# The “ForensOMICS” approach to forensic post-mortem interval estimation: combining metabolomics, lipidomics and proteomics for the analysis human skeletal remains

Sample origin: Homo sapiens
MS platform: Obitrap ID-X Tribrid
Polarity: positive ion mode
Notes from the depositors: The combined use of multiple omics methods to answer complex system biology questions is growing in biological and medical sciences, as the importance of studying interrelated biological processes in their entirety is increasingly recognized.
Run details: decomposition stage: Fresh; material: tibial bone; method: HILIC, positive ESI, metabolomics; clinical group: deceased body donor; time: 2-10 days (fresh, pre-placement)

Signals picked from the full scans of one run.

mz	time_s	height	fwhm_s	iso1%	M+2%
704.5088	639	6.4e4	5	-	-
357.1761	639	6.3e4	9	-	-
594.4436	639	6.0e4	4	-	-
211.0795	639	5.8e4	4	-	-
258.1093	639	2.3e5	5	-	-
398.2028	639	6.2e4	5	-	-
281.1212	640	1.3e5	5	19	-
203.1020	640	7.6e4	5	-	-
130.0494	642	3.7e5	6	-	-
130.1585	642	3.1e5	3	-	-
147.0759	642	2.4e5	6	-	-
191.0397	642	1.6e5	6	-	-
342.1765	642	7.0e4	5	-	-
338.1425	642	6.1e4	5	-	-
344.2399	643	1.0e5	6	-	-
453.2924	643	7.8e4	4	19	-
359.2031	643	6.4e4	5	-	-
210.0165	644	1.7e5	6	-	-
188.0346	644	8.8e4	6	-	-
149.0262	644	7.2e4	6	-	-
364.1584	644	6.1e4	5	-	-
345.2239	645	8.4e4	5	-	-
125.9858	646	2.3e5	12	-	-
435.1954	646	1.1e5	3	-	-
173.4614	646	8.9e4	5	-	-
427.2769	646	7.7e4	3	-	-
557.9132	646	6.7e4	3	-	-
413.2136	646	6.7e4	3	-	-
377.2218	646	6.5e4	3	30	-
208.0598	646	6.3e4	3	-	-
202.1908	646	7.3e4	5	-	-
125.9858	649	2.6e5	2	-	-
145.0967	649	2.2e5	44	-	-
150.0133	649	1.8e5	5	-	-
356.2398	649	9.9e4	6	24	-
379.2085	649	8.9e4	5	-	-
130.1586	651	3.7e5	7	-	-
118.0858	651	3.2e5	3	-	-
344.2397	651	8.3e4	6	-	-
125.9858	653	2.4e5	6	-	-
202.1656	653	2.4e5	4	9	-
173.4605	653	1.2e5	3	-	-
517.7898	653	8.4e4	4	45	-
501.2442	653	7.2e4	3	25	-
121.9657	653	6.6e4	41	-	-
257.1964	653	6.4e4	6	-	-
130.1586	658	2.9e5	6	-	-
159.0760	658	1.4e5	5	-	-
131.1287	658	1.1e5	5	-	-
338.1426	658	8.9e4	4	-	-
173.4601	658	6.1e4	3	-	-
125.9858	658	2.2e5	3	-	-
357.2491	658	2.2e5	5	15	-
198.0843	658	9.9e4	6	-	-
176.1024	658	9.6e4	6	-	-
220.0662	658	8.3e4	6	-	-
259.1870	658	7.9e4	5	-	-
118.0858	659	2.6e5	6	-	-
285.2025	659	1.7e5	4	-	-
356.2399	660	9.4e4	5	-	-
125.9858	661	2.8e5	10	4	-
220.9338	661	1.3e5	100	-	-
186.1343	662	9.0e4	5	-	-
529.2813	663	6.3e4	5	63	-
203.1496	665	1.3e5	9	-	-
173.4618	665	7.3e4	3	-	-
220.1498	666	1.1e5	7	48	-
328.2327	666	9.6e4	6	-	-
615.2871	666	9.5e4	5	30	-
365.1051	666	8.3e4	9	-	-
273.2026	666	5.8e4	5	-	-
118.0858	668	3.1e5	26	-	-
130.1586	668	3.0e5	9	-	-
505.3887	668	7.9e4	16	29	-
342.2242	669	8.4e4	4	17	-
259.1869	671	2.4e5	7	10	-
125.9858	673	3.0e5	7	-	-
288.9210	673	1.6e5	93	-	-
226.9508	673	1.1e5	52	-	-
330.2238	674	8.1e4	5	-	-
125.9858	677	2.6e5	6	-	-
271.1868	677	1.8e5	4	8	-
301.1973	678	1.1e5	5	13	-
316.2082	682	5.9e4	5	-	-
175.1435	682	6.6e4	6	-	-
118.0858	698	2.8e5	10	-	-
152.9466	700	6.3e4	67	-	-
202.2271	708	1.3e5	7	10	-
118.0858	711	3.0e5	13	-	-
130.1586	711	2.9e5	16	-	-
175.1183	712	2.0e5	6	-	-
303.8827	712	9.3e4	14	-	-
494.8105	712	6.4e4	10	-	-
302.1926	714	6.2e4	8	-	-
174.1344	716	2.8e5	6	-	-
170.0919	718	1.4e5	9	-	-
147.1123	718	1.0e5	6	-	-
130.0858	718	9.1e4	6	-	-
231.1557	726	1.4e5	5	-	-
372.2588	726	6.3e4	15	-	-
